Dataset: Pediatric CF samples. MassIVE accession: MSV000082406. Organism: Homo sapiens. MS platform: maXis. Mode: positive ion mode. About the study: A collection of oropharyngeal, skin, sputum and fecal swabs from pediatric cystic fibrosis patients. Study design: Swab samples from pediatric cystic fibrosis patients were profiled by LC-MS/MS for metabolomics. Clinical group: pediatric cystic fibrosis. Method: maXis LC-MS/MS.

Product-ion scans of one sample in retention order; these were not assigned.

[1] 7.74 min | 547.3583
163.025 34
177.146 33
235.127 35
251.081 58
311.254 54
323.209 33
329.205 38
337.104 87
340.216 35
389.255 48
437.201 38
459.292 68
487.362 59
489.248 34
503.325 152
529.379 64
545.368 686
547.359 999

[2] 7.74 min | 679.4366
115.052 11
177.110 15
294.226 14
321.117 12
325.193 20
337.105 85
338.105 13
355.279 19
365.135 184
366.141 23
373.233 12
383.325 13
445.235 17
446.269 12
635.407 19
677.386 15
677.475 156
679.439 999

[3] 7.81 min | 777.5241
180.988 17
237.050 11
259.033 12
355.280 863
356.284 195
357.290 28
389.169 34
423.246 17
424.250 16
445.231 999
446.235 218
447.239 32

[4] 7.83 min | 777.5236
180.987 12
237.050 12
355.280 842
356.283 153
357.287 21
371.156 11
389.167 44
445.231 999
446.233 206
447.235 37

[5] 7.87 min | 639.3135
133.081 14
183.205 15
217.107 17
251.074 19
269.130 21
325.198 999
326.201 170
327.201 23
337.104 950
338.107 126
339.105 16
343.213 16
355.216 13
356.214 16
374.232 14
591.380 13
636.416 40
637.414 34

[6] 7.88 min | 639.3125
149.057 23
177.111 26
213.087 12
269.138 24
325.198 999
326.200 200
327.198 37
337.103 796
337.199 13
338.109 182
339.113 33
341.165 23
343.221 78
356.205 20
373.227 30
636.412 34
637.368 14
637.402 19

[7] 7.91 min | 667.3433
93.070 20
105.028 18
227.125 16
269.132 25
325.196 521
326.199 74
355.279 155
356.280 24
365.134 999
366.137 280
367.133 37
367.193 21
368.206 22
379.161 18
486.408 40
663.459 124
664.466 483
665.467 176

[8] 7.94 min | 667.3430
161.140 25
164.918 22
184.075 28
193.119 24
243.099 53
325.197 528
326.202 71
355.281 296
356.288 40
365.134 999
366.136 164
367.139 70
367.186 42
455.104 23
456.118 26
663.464 103
664.466 274
665.471 159

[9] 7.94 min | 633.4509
127.109 21
164.917 29
192.071 18
201.073 17
219.151 20
261.105 28
262.110 23
263.117 23
325.204 19
337.109 49
338.106 24
355.277 34
365.137 18
409.171 18
630.239 61
631.235 36
631.422 88
633.450 999

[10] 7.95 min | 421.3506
89.058 68
106.989 32
109.008 21
133.087 34
134.984 316
137.130 18
152.994 999
154.001 35
157.094 19
159.027 19
162.978 626
177.116 19
180.989 898
181.994 49
198.999 169
214.098 21
239.145 22
321.151 18

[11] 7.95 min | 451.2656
87.046 38
89.057 47
101.057 25
109.101 29
133.085 42
134.071 28
149.060 114
153.017 28
180.074 36
183.026 26
207.073 26
261.124 26
304.247 30
335.163 32
351.179 27
396.207 52
396.946 29
451.266 999

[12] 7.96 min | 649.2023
105.032 27
119.050 20
149.059 216
151.067 23
247.200 21
325.200 32
337.103 999
337.201 31
338.107 205
355.276 53
365.129 91
441.365 21
527.168 195
528.172 90
529.177 22
585.415 20
647.419 125
649.202 714

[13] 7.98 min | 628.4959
133.085 79
149.060 473
163.077 78
177.112 163
261.107 282
262.110 111
265.162 50
325.198 999
326.201 170
327.203 56
337.101 371
338.111 83
339.105 50
395.366 103
409.124 358
410.131 115
507.200 114
611.468 52

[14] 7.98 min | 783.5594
133.086 14
184.071 71
281.140 22
355.280 999
356.284 280
357.287 40
445.231 41
451.263 409
452.268 75
453.275 15
493.238 13
780.522 11
781.496 18

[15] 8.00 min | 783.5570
179.087 21
184.073 201
185.077 23
311.257 36
334.306 26
337.108 25
355.281 999
356.214 26
356.282 142
357.282 30
401.220 27
445.234 47
451.266 203
452.272 59
479.250 23
497.271 523
498.270 90
499.268 38

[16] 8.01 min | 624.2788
105.034 180
106.035 54
133.087 67
149.058 77
163.074 699
164.077 54
177.114 42
233.225 37
291.226 40
311.254 330
325.197 490
337.102 999
338.108 183
355.281 58
365.134 48
428.356 43
611.471 46
621.463 42

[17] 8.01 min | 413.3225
71.936 46
95.085 48
99.038 50
105.065 52
113.051 45
117.071 96
143.015 52
155.141 50
159.121 45
165.019 57
166.171 43
175.076 50
189.160 66
201.166 52
213.174 47
292.275 50
303.212 44
413.323 999

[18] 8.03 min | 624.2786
105.033 198
133.082 43
149.058 51
150.062 39
163.074 999
163.115 27
164.077 77
261.113 32
311.252 184
312.254 39
325.197 260
337.102 615
338.111 101
411.352 52
429.373 41
563.278 31
621.441 48
622.032 26

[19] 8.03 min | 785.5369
133.087 16
184.072 184
185.083 17
229.214 13
311.256 28
355.280 76
356.284 17
365.135 16
401.229 17
423.190 14
445.235 66
445.286 16
451.266 25
452.269 14
497.270 999
498.274 190
499.276 57
783.585 19

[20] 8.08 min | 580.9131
117.093 319
133.087 782
175.128 332
177.112 424
197.227 175
215.124 153
221.134 332
285.279 193
327.196 150
329.299 222
331.205 152
337.107 312
371.226 472
397.341 299
398.352 279
567.443 999
579.352 248
579.392 221

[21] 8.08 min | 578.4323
101.097 78
137.062 77
157.122 121
175.132 307
233.172 228
251.178 85
261.107 224
337.104 707
338.106 338
365.132 289
366.142 177
379.335 96
389.253 105
397.344 735
398.350 160
398.394 87
575.410 999
576.412 555

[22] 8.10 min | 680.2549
135.117 14
177.109 18
315.290 13
325.198 12
337.103 480
338.108 78
339.110 12
340.110 15
365.135 999
366.138 229
367.138 32
395.379 15
505.338 14
615.427 34
631.375 13
677.243 14
677.482 187
678.480 69

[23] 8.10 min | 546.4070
107.086 37
119.087 25
121.031 31
122.102 28
158.987 23
181.058 24
195.063 25
227.067 25
261.110 35
275.195 26
329.251 26
335.218 30
337.101 376
338.107 83
370.205 24
435.262 25
543.364 43
546.404 999

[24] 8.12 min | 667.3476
162.079 49
181.122 33
184.075 51
254.141 43
290.167 33
325.198 465
326.198 124
337.104 89
353.075 40
355.278 255
365.082 45
365.135 999
366.139 108
367.141 87
395.358 44
609.319 85
664.371 38
664.467 45

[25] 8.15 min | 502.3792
125.099 25
162.947 21
169.081 20
191.180 19
209.134 18
248.194 19
255.139 18
261.123 32
266.156 23
273.176 70
312.182 18
329.250 22
408.422 19
441.330 37
486.359 18
499.372 363
500.377 257
502.379 999

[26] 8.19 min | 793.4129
133.086 34
149.061 18
177.113 34
184.069 37
225.072 26
337.098 46
342.163 18
347.309 18
365.133 382
366.136 72
369.292 94
451.264 999
452.269 191
452.323 18
453.268 36
479.262 27
480.257 18
791.508 23

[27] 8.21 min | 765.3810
184.072 31
337.103 280
338.104 84
365.138 17
395.202 13
449.240 11
451.263 999
452.269 238
453.271 47
762.456 17
762.959 16

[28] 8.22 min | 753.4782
125.098 52
133.084 91
227.122 62
293.206 65
325.194 364
325.271 72
326.197 61
437.189 44
449.255 45
451.268 999
452.272 194
453.280 80
578.397 62
615.414 83
631.423 76
751.446 125
751.515 59
751.951 60

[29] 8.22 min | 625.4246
89.059 139
133.085 186
163.073 322
325.196 999
326.201 272
327.200 109
337.101 578
365.135 137
393.348 289
394.353 109
395.364 624
396.366 246
411.361 285
413.386 117
415.251 123
427.352 107
611.471 223
619.382 202

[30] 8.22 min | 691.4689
177.112 125
185.185 102
229.216 203
261.113 234
337.099 104
451.260 999
452.269 294
510.414 378
511.418 259
615.356 109
682.945 157
683.454 117
685.433 129
688.477 114
689.370 116
689.426 129
689.468 124
691.473 227

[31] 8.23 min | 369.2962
100.028 100
105.031 66
105.048 75
107.084 89
143.084 78
154.087 71
157.099 61
166.070 97
168.000 96
191.021 60
217.163 68
257.117 90
266.248 68
285.170 137
298.157 75
305.217 72
334.141 76
369.296 999

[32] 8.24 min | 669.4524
133.086 90
177.114 89
325.195 500
326.199 206
337.101 116
365.135 999
366.135 127
367.141 42
369.291 59
475.169 38
494.304 39
593.837 42
655.488 48
661.436 62
663.418 64
663.911 59
667.478 74
669.444 59

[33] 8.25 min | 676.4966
133.087 54
163.077 44
184.068 21
247.204 18
290.256 20
333.281 42
337.102 250
338.105 55
365.134 999
366.137 90
498.419 18
555.200 19
556.196 20
631.390 24
673.442 22
674.405 80
674.904 51
676.494 19

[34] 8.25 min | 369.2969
119.086 64
164.911 62
171.113 55
173.012 59
184.117 56
193.119 84
197.078 86
197.135 58
205.161 62
207.214 75
233.111 77
246.186 74
277.095 116
282.279 58
311.180 71
369.294 999

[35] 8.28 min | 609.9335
117.086 249
118.094 251
175.134 271
186.125 218
233.176 510
291.217 431
337.103 352
365.133 318
366.147 125
389.242 268
395.365 395
411.361 228
425.302 152
429.370 116
505.339 218
563.381 157
567.356 120
608.366 999

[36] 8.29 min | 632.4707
123.117 135
133.091 262
177.112 158
289.252 139
325.194 200
333.279 220
367.113 223
383.283 95
411.362 120
455.164 107
489.344 185
533.363 171
534.361 118
592.072 100
613.402 154
621.415 140
630.383 999
630.881 228

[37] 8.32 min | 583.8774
133.087 999
177.108 782
256.259 288
257.075 359
309.061 757
327.067 427
337.105 573
353.220 315
371.227 640
411.129 361
439.193 536
505.282 361
521.252 286
567.444 494
573.408 300
575.362 463
575.865 657
581.418 317

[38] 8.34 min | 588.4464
107.050 16
163.147 10
289.257 15
309.062 12
337.105 26
393.350 12
401.290 11
411.361 999
412.363 154
429.368 37
586.361 16

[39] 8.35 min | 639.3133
107.085 28
133.085 56
163.148 27
165.129 30
201.049 27
211.094 28
253.123 32
253.195 32
299.225 37
325.196 792
325.266 39
326.201 215
327.191 35
337.105 999
338.104 130
427.351 28
637.294 28
637.426 191

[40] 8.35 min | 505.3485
97.064 30
105.034 56
107.088 35
133.106 30
135.041 30
136.141 37
157.099 42
163.109 50
188.078 47
323.191 30
347.273 32
367.107 31
385.190 38
385.220 30
502.375 118
503.336 60
503.386 71
505.347 999

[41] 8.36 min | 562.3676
124.999 224
163.077 197
169.033 123
177.113 155
245.151 146
255.229 126
257.080 127
261.111 168
325.197 999
398.359 247
399.361 173
433.178 163
455.154 126
481.262 127
543.214 172
553.346 124
559.383 264
560.430 141

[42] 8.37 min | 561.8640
133.081 150
163.075 274
169.028 217
177.111 551
185.188 165
257.087 126
261.118 295
273.239 173
289.167 117
325.198 999
380.353 195
398.355 211
445.315 218
455.168 291
477.208 210
495.256 166
521.233 244
559.378 723

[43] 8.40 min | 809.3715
79.057 27
149.059 35
177.113 37
184.073 152
221.128 26
275.161 22
283.260 89
337.101 241
393.202 21
439.195 39
465.297 23
495.254 999
495.405 35
496.259 291
511.229 24
805.501 23
807.503 37
807.587 21

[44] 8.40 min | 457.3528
102.116 51
107.090 52
121.099 49
123.119 103
135.113 47
138.053 54
145.102 50
155.088 41
163.111 44
164.123 54
173.136 66
200.083 43
209.118 68
230.242 44
259.047 48
341.283 49
441.333 56
457.348 999

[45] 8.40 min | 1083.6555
170.111 57
337.101 59
342.228 55
411.366 63
475.285 57
491.093 57
495.243 84
540.895 50
558.531 56
564.784 58
622.943 67
668.316 59
674.355 74
725.084 51
793.395 53
832.056 52
908.390 50
1083.655 999

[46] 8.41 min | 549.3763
133.084 31
141.114 29
149.135 29
215.123 33
220.139 32
221.162 38
223.169 45
238.153 30
245.138 29
252.106 38
277.229 37
337.101 223
338.114 35
366.140 33
546.402 232
547.351 131
547.405 103
549.374 999

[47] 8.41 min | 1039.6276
157.097 60
160.978 47
353.212 51
395.229 46
427.121 47
478.268 49
495.251 67
499.375 67
500.404 47
551.814 47
567.306 48
569.690 58
570.548 53
611.143 55
633.433 53
684.793 46
1037.677 48
1039.631 999

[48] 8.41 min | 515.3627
95.084 69
133.087 161
155.070 108
169.022 73
177.110 111
183.098 94
185.226 97
212.999 66
213.049 118
232.105 72
345.259 68
397.266 107
411.144 66
439.221 75
443.191 93
455.232 92
513.355 260
515.358 999

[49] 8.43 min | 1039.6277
83.047 48
235.137 66
358.248 45
411.360 87
444.356 43
461.330 56
489.909 54
495.235 45
499.589 43
559.617 52
563.253 70
579.286 47
616.413 61
707.908 48
761.342 61
790.125 46
790.360 52
1039.631 999

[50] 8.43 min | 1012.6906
161.116 89
221.135 135
346.151 81
365.141 103
413.919 86
443.356 78
459.263 102
543.284 78
545.265 113
567.487 79
582.795 76
661.785 89
679.394 97
740.621 81
816.151 91
995.669 999
996.660 444
997.663 149

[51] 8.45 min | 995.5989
133.076 40
179.064 43
299.132 40
403.217 49
430.323 45
496.267 44
496.322 42
497.274 39
502.841 47
526.056 47
544.780 40
548.749 60
597.539 43
622.340 45
675.093 51
683.117 55
730.851 43
995.603 999

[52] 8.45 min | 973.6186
133.084 75
143.088 45
281.150 45
360.189 43
365.132 49
393.232 53
429.287 43
497.271 72
497.359 43
498.281 53
500.379 48
581.278 45
616.424 88
651.309 48
952.644 153
953.656 67
970.560 52
973.617 999

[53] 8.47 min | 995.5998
133.087 45
139.078 34
169.082 35
359.732 38
405.261 34
413.378 36
425.268 32
483.364 39
500.239 32
509.282 39
571.569 50
607.097 48
656.073 34
703.311 35
992.589 40
993.584 34
993.674 42
995.599 999

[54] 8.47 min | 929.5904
92.054 55
177.117 90
286.223 58
337.099 82
415.248 57
477.251 66
503.067 84
533.366 93
541.252 59
625.467 59
630.261 59
630.550 56
908.599 99
908.754 64
909.601 57
927.454 62
927.581 105
929.590 999

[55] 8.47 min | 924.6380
133.085 17
221.140 12
305.207 12
459.270 21
460.273 12
530.321 11
547.323 18
581.308 12
609.324 14
610.336 22
907.610 128
908.610 44
909.616 21
921.543 16
921.637 15
921.872 13
922.010 999
923.013 222

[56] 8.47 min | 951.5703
133.087 75
221.133 69
244.133 60
259.198 85
273.255 69
329.183 57
394.016 62
404.730 57
414.859 63
428.353 61
461.324 58
477.340 69
518.583 72
609.326 87
636.329 62
641.721 68
949.634 74
951.572 999

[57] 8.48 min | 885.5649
164.916 68
177.112 66
251.150 60
283.018 59
332.863 59
369.295 62
410.878 66
411.359 84
427.308 61
429.282 59
498.929 62
543.238 58
547.293 60
864.592 62
865.591 101
881.541 66
883.517 61
885.568 999

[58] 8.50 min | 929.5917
311.232 25
344.195 32
402.718 33
411.141 42
459.266 33
479.542 33
489.298 25
497.266 45
499.372 28
521.629 29
523.306 26
908.620 114
909.622 44
926.529 38
927.444 69
927.579 46
927.691 27
929.595 999

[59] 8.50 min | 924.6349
141.164 15
177.111 21
273.241 57
274.246 17
371.218 17
415.244 22
459.272 19
503.301 19
547.322 15
581.284 14
592.065 14
609.323 16
767.460 16
907.607 214
908.606 108
909.622 29
922.011 999
923.015 326

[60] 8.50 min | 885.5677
95.087 23
259.213 24
275.203 50
283.268 27
311.219 27
321.242 25
411.364 32
427.234 41
455.159 30
463.208 23
543.309 28
567.314 23
615.415 32
729.463 23
864.592 43
865.601 57
866.578 23
885.562 999
